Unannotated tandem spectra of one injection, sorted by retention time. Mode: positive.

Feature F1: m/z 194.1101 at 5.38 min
peak_mz <- c(136.9047, 136.0314, 135.0295, 134.0549, 118.9067, 116.9189, 115.9457, 108.0352, 107.0318, 103.0368, 77.0180)
intensity <- c(49, 164, 999, 54, 78, 67, 50, 53, 451, 56, 57)

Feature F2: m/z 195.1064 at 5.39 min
peak_mz <- c(174.9614, 169.1230, 152.9265, 152.1278, 136.0319, 135.0750, 135.0288, 126.0611, 124.9858, 121.0150, 107.0309, 77.0190)
intensity <- c(95, 62, 60, 75, 259, 64, 999, 104, 86, 109, 419, 64)

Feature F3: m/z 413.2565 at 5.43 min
peak_mz <- c(372.8320, 360.7925, 354.8802, 342.2343, 306.8610, 234.9193, 214.8580, 200.8987, 199.1684, 199.0163, 188.9099, 176.9669, 136.0660, 135.0649, 120.0727, 119.0685, 107.0643, 104.0408, 103.0298)
intensity <- c(112, 57, 89, 57, 55, 89, 63, 91, 85, 76, 66, 80, 78, 341, 127, 999, 140, 85, 97)

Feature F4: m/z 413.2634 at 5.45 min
peak_mz <- c(413.2677, 395.2965, 395.2517, 373.2303, 372.8716, 338.2502, 324.9956, 304.9695, 287.9652, 278.9982, 278.1336, 269.8945, 267.0029, 248.8637, 232.0876, 211.1328, 206.9165, 140.0528, 133.0637, 131.0003, 120.0706, 119.0686, 119.0472, 107.0667, 91.0361, 90.9569)
intensity <- c(508, 51, 56, 56, 94, 91, 65, 94, 89, 166, 63, 84, 61, 75, 82, 105, 89, 91, 77, 72, 98, 999, 105, 150, 91, 136)

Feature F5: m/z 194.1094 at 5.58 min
peak_mz <- c(160.9092, 136.0342, 135.0285, 124.0858, 113.9240, 107.0322, 77.0181)
intensity <- c(81, 108, 993, 45, 52, 999, 58)

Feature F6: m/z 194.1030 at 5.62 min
peak_mz <- c(169.0578, 155.9624, 152.1283, 136.0325, 135.0283, 109.0235, 108.0348, 107.0800, 107.0320, 99.0477, 82.9128)
intensity <- c(94, 85, 88, 175, 999, 75, 81, 44, 450, 83, 67)

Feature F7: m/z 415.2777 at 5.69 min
peak_mz <- c(415.2775, 413.2386, 396.2260, 359.2827, 357.2761, 343.6668, 340.2746, 263.1896, 259.1519, 248.1589, 247.1618, 236.1654, 223.1588, 221.1438, 218.1930, 217.1869, 215.1687, 211.1356, 202.1643, 201.1540, 189.1646, 181.0758, 163.0985, 140.0541, 135.1018, 126.1627, 120.0723, 119.0674)
intensity <- c(999, 46, 42, 40, 78, 18, 15, 14, 16, 19, 29, 19, 15, 29, 15, 21, 17, 14, 15, 27, 18, 18, 15, 16, 52, 18, 15, 76)

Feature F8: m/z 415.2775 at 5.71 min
peak_mz <- c(415.2776, 413.2350, 395.2183, 358.2784, 357.2745, 321.2514, 275.1951, 261.1731, 247.1605, 221.1427, 216.1750, 215.1687, 203.1291, 201.1522, 195.1266, 193.1148, 175.1351, 167.0926, 161.1170, 149.1140, 147.1034, 135.1030, 121.0845, 119.0692, 109.0851, 107.0683, 95.0676, 93.0531)
intensity <- c(999, 25, 20, 27, 60, 14, 13, 10, 22, 13, 12, 20, 10, 18, 11, 13, 22, 13, 30, 10, 12, 38, 15, 17, 16, 13, 12, 14)

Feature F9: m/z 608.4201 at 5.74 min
peak_mz <- c(468.2682, 467.2627, 451.2586, 450.2575, 449.2557, 432.2465, 431.2428, 413.2314, 404.2696, 403.2627, 359.2794, 358.2766, 357.2732, 339.2613, 322.2537, 321.2511, 275.1906, 263.1958, 261.1744, 247.1585, 229.1837, 221.1428, 215.1662, 181.1070, 161.1187, 135.0996)
intensity <- c(31, 125, 31, 88, 240, 67, 177, 26, 26, 49, 37, 300, 999, 79, 28, 25, 23, 26, 35, 48, 28, 41, 31, 20, 21, 27)

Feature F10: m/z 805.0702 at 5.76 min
peak_mz <- c(608.9204, 608.4201, 434.2921, 433.2891, 417.2843, 416.2807, 415.2780, 357.2735)
intensity <- c(21, 26, 37, 156, 21, 212, 999, 30)

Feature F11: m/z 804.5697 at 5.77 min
peak_mz <- c(608.9222, 608.4212, 434.2918, 433.2888, 416.2814, 415.2780, 357.2733)
intensity <- c(27, 27, 38, 175, 183, 999, 38)

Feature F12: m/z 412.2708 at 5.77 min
peak_mz <- c(396.2276, 395.2246, 359.2814, 358.2738, 357.2728, 340.2761, 339.2642, 321.2486, 275.1924, 261.1757, 249.1767, 247.1539, 229.1873, 221.1400, 215.1664, 209.1406, 201.1469, 195.1321, 177.1521, 175.1374, 163.1318, 161.1198, 149.1181, 147.1031, 135.1033, 107.0698, 99.0273, 95.0681)
intensity <- c(44, 125, 59, 185, 999, 42, 96, 54, 107, 77, 38, 34, 59, 43, 98, 38, 34, 51, 50, 52, 58, 78, 38, 67, 38, 35, 53, 44)

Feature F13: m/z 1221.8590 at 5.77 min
peak_mz <- c(832.5693, 831.5623, 830.5637, 829.5590, 828.5392, 827.5598, 826.5523, 825.5457, 824.5433, 823.5381, 455.2734, 438.2643, 437.2603)
intensity <- c(35, 143, 499, 999, 25, 30, 52, 158, 126, 55, 27, 86, 497)

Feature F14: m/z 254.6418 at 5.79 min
peak_mz <- c(234.1281, 225.1204, 217.0665, 216.1155, 207.1112, 207.0387, 199.0479, 197.0921, 184.0816, 177.0730, 171.0726, 170.0650, 169.0525, 163.0586, 159.0614, 157.0555, 150.0517, 149.1167, 147.1004, 146.0475, 137.0389, 123.0217, 121.0844, 121.0240, 107.0690, 97.0849, 81.0505, 79.0363)
intensity <- c(600, 999, 438, 206, 238, 267, 179, 223, 392, 507, 215, 228, 245, 264, 228, 198, 330, 191, 206, 208, 220, 242, 220, 223, 262, 223, 409, 213)

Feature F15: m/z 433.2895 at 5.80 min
peak_mz <- c(431.3154, 431.2438, 414.2377, 413.2335, 395.2245, 358.2753, 357.2722, 275.1926, 263.1909, 261.1739, 247.1591, 235.1560, 229.1832, 215.1681, 211.1378, 203.1726, 189.1521, 175.1331, 163.1335, 161.1186, 149.1206, 147.1030, 135.1002, 127.0583, 123.0989, 109.0854, 107.0694, 95.0666)
intensity <- c(51, 999, 204, 514, 249, 281, 757, 76, 55, 96, 77, 122, 58, 118, 48, 46, 58, 49, 46, 53, 89, 76, 168, 62, 55, 72, 64, 46)

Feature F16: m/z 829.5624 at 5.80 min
peak_mz <- c(829.5562, 825.5605, 455.2651, 439.2645, 438.2624, 438.1927, 437.2593, 437.1882, 416.2792, 415.2771)
intensity <- c(96, 27, 28, 32, 288, 73, 999, 303, 62, 72)

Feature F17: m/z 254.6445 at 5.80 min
peak_mz <- c(234.1241, 225.1211, 217.0721, 216.1157, 207.1113, 199.0948, 198.1011, 197.0302, 188.0867, 184.0825, 179.0726, 178.0782, 177.0763, 171.0740, 170.0668, 164.0643, 161.1259, 157.0555, 145.0838, 137.0383, 135.1035, 109.0847, 107.0684, 95.0682, 91.0355, 83.0664, 81.0515, 79.0331)
intensity <- c(239, 999, 102, 385, 203, 99, 232, 103, 102, 385, 99, 116, 303, 192, 318, 116, 125, 176, 102, 130, 117, 289, 196, 179, 113, 106, 203, 140)

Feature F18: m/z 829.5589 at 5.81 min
peak_mz <- c(829.5673, 825.5508, 455.2697, 439.2674, 438.2625, 438.1928, 437.2602, 437.1919, 416.2768, 415.2784)
intensity <- c(64, 27, 40, 40, 242, 57, 999, 284, 24, 78)

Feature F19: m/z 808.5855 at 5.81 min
peak_mz <- c(434.2917, 433.2881, 417.2838, 416.2809, 415.2773, 357.2722)
intensity <- c(42, 149, 40, 268, 999, 35)

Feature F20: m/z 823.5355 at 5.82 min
peak_mz <- c(823.5383, 806.5013, 716.0072, 672.4108, 628.3875, 627.9084, 627.3928, 623.9039, 620.4232, 619.9069, 618.8850, 601.3724, 600.3389, 591.3723, 467.2667, 453.7085, 449.5059, 449.2433, 437.6656, 437.2589, 437.1902, 437.1490, 433.2755, 431.2463, 415.2732, 405.1060, 189.0381, 119.0682)
intensity <- c(999, 35, 47, 37, 100, 106, 190, 43, 49, 36, 56, 35, 33, 42, 135, 33, 34, 50, 33, 390, 100, 38, 57, 229, 98, 33, 40, 42)

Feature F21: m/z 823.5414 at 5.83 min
peak_mz <- c(823.5444, 657.2617, 628.8870, 627.8883, 627.3863, 619.9141, 610.3924, 609.3665, 601.3813, 591.3779, 582.3762, 468.2729, 467.2629, 450.2616, 449.2551, 437.2588, 437.1902, 434.9037, 433.2881, 432.2894, 432.2451, 431.2502, 416.2780, 415.2761, 414.2588, 413.2372, 336.2035, 133.0569)
intensity <- c(999, 47, 52, 165, 268, 50, 89, 47, 45, 44, 55, 85, 234, 172, 255, 769, 214, 45, 120, 45, 119, 349, 94, 180, 44, 74, 44, 49)

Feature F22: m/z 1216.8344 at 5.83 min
peak_mz <- c(830.5624, 829.5565, 827.5331, 826.5460, 825.5438, 824.5444, 823.5411, 438.2604, 437.2617, 431.2518)
intensity <- c(204, 543, 36, 32, 159, 515, 999, 56, 309, 20)

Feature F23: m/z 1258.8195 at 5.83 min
peak_mz <- c(867.5341, 866.5226, 865.5436, 829.5691, 477.2375, 476.2391, 475.2368, 474.2425, 473.2370, 314.8389)
intensity <- c(30, 43, 59, 28, 21, 85, 231, 246, 999, 27)

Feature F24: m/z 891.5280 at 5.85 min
peak_mz <- c(888.5225, 861.7880, 851.5508, 847.4817, 846.5242, 845.5345, 829.5585, 826.5379, 821.6999, 737.5229, 641.2012, 545.8259, 505.2258, 502.2103, 501.2531, 500.9802, 500.2586, 499.2367, 498.1979, 496.2226, 495.2440, 495.2009, 438.2608, 437.2606, 415.2701, 357.2684, 338.2338, 107.9489)
intensity <- c(89, 80, 286, 84, 421, 762, 82, 69, 60, 60, 93, 80, 66, 66, 124, 55, 410, 120, 73, 77, 171, 73, 213, 999, 129, 58, 86, 55)

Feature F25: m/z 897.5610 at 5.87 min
peak_mz <- c(856.4836, 854.5966, 853.5623, 852.5385, 851.5390, 849.4995, 848.5454, 848.4911, 847.5458, 811.9190, 692.2866, 611.2250, 599.1887, 588.8519, 537.1934, 518.2469, 507.1432, 506.2617, 503.2914, 501.8501, 501.2314, 500.2607, 437.2568, 433.2414, 415.2744, 357.2708, 158.9500, 107.9501)
intensity <- c(58, 83, 158, 382, 999, 65, 83, 58, 99, 56, 58, 61, 54, 93, 54, 73, 58, 104, 66, 66, 87, 63, 65, 58, 73, 165, 61, 54)

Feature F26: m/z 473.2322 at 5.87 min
peak_mz <- c(473.2356, 449.2694, 449.1119, 440.7563, 438.2608, 437.2558, 434.3009, 433.2775, 432.2546, 431.2407, 431.1986, 422.2386, 419.2461, 416.2814, 415.2769, 413.2424, 406.2050, 403.2695, 395.2183, 361.4207, 358.2804, 334.6530, 304.1306, 242.0355, 229.0611, 173.0034, 140.0497, 80.9286)
intensity <- c(63, 258, 160, 84, 183, 294, 63, 97, 201, 344, 82, 82, 63, 344, 999, 181, 78, 82, 155, 69, 95, 82, 78, 80, 88, 84, 99, 250)

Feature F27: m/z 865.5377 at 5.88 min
peak_mz <- c(857.5357, 848.5630, 842.5315, 829.5716, 737.3346, 609.1951, 565.2480, 529.0609, 477.2334, 476.2990, 475.3713, 475.2325, 474.2392, 473.2406, 471.2126, 450.2653, 439.2596, 437.2689, 415.2849, 405.1409, 383.2070, 357.2730, 264.9166, 231.1002, 187.1056, 130.0462, 82.9269, 80.9275)
intensity <- c(48, 47, 83, 51, 53, 53, 67, 79, 42, 76, 103, 351, 515, 999, 71, 48, 103, 281, 61, 50, 58, 71, 47, 76, 67, 42, 73, 95)

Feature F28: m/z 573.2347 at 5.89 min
peak_mz <- c(537.2068, 529.2097, 529.1684, 525.0282, 515.2185, 506.2502, 505.2494, 505.1465, 483.1639, 473.3358, 467.2566, 455.2755, 449.2555, 449.1708, 443.2311, 440.4812, 439.2594, 438.2679, 437.2597, 434.3133, 431.2467, 415.2672, 414.2393, 358.2920, 322.2502, 305.9236, 107.0678)
intensity <- c(46, 41, 96, 46, 48, 30, 122, 58, 66, 53, 79, 42, 178, 44, 42, 41, 38, 125, 999, 34, 114, 46, 46, 58, 38, 34, 34)

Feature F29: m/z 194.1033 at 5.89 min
peak_mz <- c(194.1049, 148.0979, 137.0367, 135.0289, 134.9685, 131.9391, 119.0421, 107.0324, 98.0411, 93.0520)
intensity <- c(147, 55, 55, 999, 72, 81, 64, 567, 74, 87)

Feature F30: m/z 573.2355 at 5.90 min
peak_mz <- c(524.3247, 522.7369, 511.1831, 506.2514, 505.4920, 505.2494, 475.7639, 472.2589, 454.2193, 450.2630, 450.2116, 449.2530, 439.2928, 438.2654, 438.1849, 437.2594, 437.2178, 437.1719, 434.2855, 431.2499, 415.2815, 410.2023, 353.2598, 311.1474, 304.8988, 236.9130, 185.1241, 128.9356)
intensity <- c(78, 104, 97, 97, 76, 277, 78, 71, 83, 80, 83, 206, 114, 694, 121, 999, 163, 95, 99, 123, 178, 85, 92, 116, 71, 73, 97, 83)

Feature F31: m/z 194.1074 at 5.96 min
peak_mz <- c(169.1194, 167.0425, 159.0392, 150.9731, 147.0208, 136.0333, 135.1051, 135.0275, 130.9882, 120.0627, 108.0341, 107.0327, 106.0470, 98.9671, 97.0256, 91.0413)
intensity <- c(111, 43, 85, 72, 79, 109, 107, 999, 89, 83, 130, 750, 126, 68, 96, 111)

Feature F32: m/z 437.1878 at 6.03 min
peak_mz <- c(437.1881, 353.2059, 303.1108, 263.1260, 258.9041, 257.0727, 254.8893, 228.8787, 206.9088, 158.9437, 144.0833, 128.9375)
intensity <- c(999, 59, 49, 64, 82, 107, 105, 45, 55, 66, 49, 72)

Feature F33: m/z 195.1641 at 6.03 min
peak_mz <- c(174.9602, 169.1225, 154.0648, 152.0911, 149.0334, 139.0971, 137.1286, 136.0321, 135.0288, 129.9604, 111.0632, 107.0315, 93.0529, 85.9867, 79.0338)
intensity <- c(60, 75, 73, 73, 69, 61, 42, 117, 999, 61, 56, 801, 73, 73, 75)

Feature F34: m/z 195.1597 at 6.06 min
peak_mz <- c(165.1105, 150.9527, 148.0621, 139.0989, 136.0310, 135.0295, 130.0537, 125.0974, 118.9291, 107.0312, 102.9835, 96.0259, 91.0345, 84.0670, 79.0360)
intensity <- c(87, 66, 40, 137, 137, 999, 87, 76, 50, 642, 82, 71, 55, 69, 78)

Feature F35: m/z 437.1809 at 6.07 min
peak_mz <- c(397.1106, 372.1575, 304.9018, 274.8817, 252.8576, 176.9643, 156.8746, 128.9363, 81.0627)
intensity <- c(317, 663, 269, 423, 471, 480, 298, 999, 432)

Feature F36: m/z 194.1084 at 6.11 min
peak_mz <- c(194.1047, 188.0449, 176.0714, 136.0318, 135.0288, 133.0466, 113.9064, 107.0322)
intensity <- c(72, 68, 42, 113, 999, 47, 65, 594)

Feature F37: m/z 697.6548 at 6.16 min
peak_mz <- c(631.0059, 615.1195, 445.2035, 398.8907, 385.1797, 369.1275, 362.9299, 362.3214, 361.3214, 360.8620, 360.3181, 357.8672, 310.9229, 308.9004, 307.8483, 302.9048, 296.8903, 282.8914, 275.0257, 246.9151, 234.9001, 226.9433, 189.0366, 159.9484, 158.9467, 128.9381, 90.9577, 83.0745)
intensity <- c(76, 91, 82, 99, 97, 91, 80, 71, 404, 108, 999, 71, 106, 99, 69, 74, 104, 78, 97, 80, 93, 296, 91, 87, 130, 251, 71, 78)

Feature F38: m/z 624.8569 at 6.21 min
peak_mz <- c(623.0339, 622.0268, 621.7974, 558.0194, 541.0122, 540.0021, 477.9850, 475.9921, 455.9777, 415.9715, 413.9739, 393.9685, 371.9615, 351.9570, 331.9445)
intensity <- c(215, 999, 25, 61, 36, 143, 45, 22, 35, 65, 29, 21, 32, 29, 29)

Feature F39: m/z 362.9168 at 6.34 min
peak_mz <- c(361.2296, 361.1748, 348.2537, 345.0905, 343.1744, 283.1982, 274.1087, 266.8893, 265.2000, 226.9381, 226.0505, 221.9797, 211.1276, 177.0798, 166.9332, 159.0560, 158.9512, 117.0499, 90.9575)
intensity <- c(114, 67, 69, 100, 58, 74, 98, 51, 67, 112, 74, 80, 74, 87, 69, 98, 232, 105, 999)

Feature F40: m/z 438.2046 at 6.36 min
peak_mz <- c(419.1750, 417.8461, 407.2527, 405.1693, 403.8087, 403.3516, 403.3093, 402.3307, 401.3653, 359.3175, 344.1908, 303.1076, 280.0837, 267.1055, 234.9028, 211.1629, 191.0384, 185.1205, 165.9130, 158.9460, 128.9376, 95.0669, 90.9584, 79.0300)
intensity <- c(260, 323, 333, 395, 343, 333, 479, 343, 323, 354, 281, 271, 520, 343, 395, 375, 447, 375, 333, 853, 999, 406, 281, 427)

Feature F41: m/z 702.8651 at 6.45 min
peak_mz <- c(670.8462, 613.8488, 611.1646, 587.9058, 565.2008, 491.2574, 451.1436, 442.8104, 437.1869, 429.1010, 411.1258, 390.1466, 367.2452, 366.2284, 365.1276, 362.9180, 362.3069, 361.3116, 320.8688, 243.0909, 231.0606, 226.9417, 217.0664, 209.9956, 192.1032, 190.9057, 167.0399, 158.9521)
intensity <- c(133, 89, 122, 110, 89, 110, 92, 84, 125, 122, 102, 97, 82, 84, 97, 240, 112, 150, 84, 120, 84, 999, 105, 110, 89, 82, 127, 158)

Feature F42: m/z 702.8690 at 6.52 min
peak_mz <- c(699.4300, 665.9310, 578.8568, 564.9962, 556.8719, 532.2014, 485.2475, 446.9053, 437.1917, 430.2201, 366.1668, 366.1281, 365.1583, 363.1838, 363.1388, 362.9228, 362.3278, 361.3242, 360.3288, 357.1425, 310.9251, 227.9447, 227.8645, 226.9397, 221.1017, 184.8790, 158.9529, 90.9564)
intensity <- c(62, 70, 42, 66, 95, 51, 44, 60, 51, 62, 62, 68, 64, 53, 66, 49, 86, 234, 68, 62, 86, 48, 68, 999, 59, 70, 73, 82)

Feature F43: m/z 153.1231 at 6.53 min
peak_mz <- c(153.1233, 138.0977, 135.0771, 111.0751, 108.0308, 98.0659, 97.0638, 96.0643, 96.0457, 82.0279)
intensity <- c(999, 83, 90, 53, 102, 73, 73, 51, 79, 98)

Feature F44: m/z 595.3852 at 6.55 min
peak_mz <- c(595.3780, 593.5680, 592.3729, 584.9861, 489.3020, 438.2733, 420.0139, 419.0189, 412.8010, 390.8051, 346.7722, 324.8547, 320.8565, 310.9279, 283.2588, 270.8719, 252.8649, 227.1599, 226.9401, 224.8716, 200.9440, 190.9120, 185.8645, 184.8757, 130.0706, 128.9283, 123.0257, 119.9872)
intensity <- c(999, 78, 84, 80, 78, 74, 84, 74, 95, 76, 173, 74, 117, 80, 80, 74, 165, 82, 88, 72, 111, 101, 72, 162, 90, 76, 80, 74)

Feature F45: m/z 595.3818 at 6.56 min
peak_mz <- c(595.3821, 592.3913, 564.0997, 558.9974, 509.2737, 501.3089, 435.3002, 409.1120, 388.8539, 369.1741, 362.8658, 353.2663, 326.8192, 320.8547, 302.8598, 280.9071, 266.2755, 263.8383, 260.1070, 257.0929, 253.8714, 252.8713, 200.9394, 200.8521, 185.8783, 184.8775, 141.0375, 90.9557)
intensity <- c(999, 37, 48, 47, 42, 61, 65, 74, 62, 36, 34, 50, 37, 102, 51, 61, 53, 46, 39, 39, 48, 182, 258, 42, 60, 108, 50, 51)

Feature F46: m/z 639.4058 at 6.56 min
peak_mz <- c(639.4108, 636.4291, 599.1178, 576.1207, 569.3288, 523.0779, 470.1664, 458.8760, 437.2603, 404.2102, 381.0363, 377.3460, 374.9052, 369.1018, 320.8637, 302.8927, 302.1395, 301.1677, 300.2269, 284.8402, 252.1038, 232.9112, 229.0751, 226.9471, 200.9376, 174.9369, 159.9491, 158.9519)
intensity <- c(999, 65, 73, 71, 73, 75, 84, 73, 167, 92, 69, 73, 63, 82, 63, 65, 79, 100, 82, 65, 88, 96, 84, 201, 228, 90, 82, 146)

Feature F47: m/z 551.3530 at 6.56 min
peak_mz <- c(551.3516, 549.3470, 548.3973, 547.5974, 530.4797, 472.2952, 465.2383, 439.2631, 438.2497, 414.2789, 361.3280, 331.1549, 311.2822, 302.8920, 274.2613, 269.2097, 255.0156, 226.9472, 223.0812, 212.9886, 161.9987)
intensity <- c(999, 89, 52, 74, 63, 61, 65, 71, 50, 56, 50, 85, 58, 65, 61, 48, 102, 85, 82, 58, 59)

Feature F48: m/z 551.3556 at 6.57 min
peak_mz <- c(551.3571, 549.2841, 548.3716, 506.2627, 463.1588, 438.2519, 425.2010, 419.1758, 381.1547, 343.1604, 302.8037, 298.3334, 281.1453, 280.8977, 269.2115, 250.1673, 242.8404, 231.1981, 216.9224, 200.9362, 184.8762, 174.9438, 173.0119, 135.1073, 128.9358)
intensity <- c(999, 60, 53, 144, 103, 65, 77, 67, 65, 67, 135, 84, 62, 86, 125, 96, 74, 55, 132, 113, 77, 67, 62, 96, 142)

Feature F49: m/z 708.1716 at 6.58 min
peak_mz <- c(708.1699, 686.1934, 657.0376, 640.4065, 520.1619, 504.8658, 462.8169, 438.1940, 431.8522, 368.8762, 339.0836, 338.9761, 336.9254, 320.2950, 310.8317, 300.9057, 300.0002, 254.8632, 252.8673, 236.1670, 233.1439, 230.9530, 228.9451, 200.9422, 197.0685, 184.0628, 158.9476, 99.0658)
intensity <- c(999, 313, 274, 290, 282, 305, 481, 458, 458, 359, 381, 267, 267, 290, 282, 450, 442, 267, 549, 267, 267, 465, 450, 259, 267, 580, 259, 496)

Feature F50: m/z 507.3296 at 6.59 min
peak_mz <- c(507.3274, 505.3292, 504.1098, 443.2880, 439.2439, 438.2613, 438.1848, 437.1812, 381.3012, 371.1596, 347.7832, 325.8349, 303.1785, 282.8409, 244.1154, 184.8791, 163.0920, 159.9519, 123.0629, 121.0847)
intensity <- c(999, 143, 65, 78, 68, 88, 60, 105, 88, 98, 85, 98, 95, 50, 68, 218, 113, 98, 93, 70)

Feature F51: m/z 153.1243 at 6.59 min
peak_mz <- c(153.1252, 125.0899, 112.0826, 98.0676, 97.0463, 96.0611)
intensity <- c(999, 149, 68, 58, 48, 153)

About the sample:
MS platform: maXis
Run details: extract: methanol; strain: Lachnospiraceae sp. CC70A; method: polar C18 reverse phase, positive ESI, maXis Q-ToF; time: 72 h anaerobic incubation; run type: medium control; medium: reinforced clostridial medium with bile salts
Study: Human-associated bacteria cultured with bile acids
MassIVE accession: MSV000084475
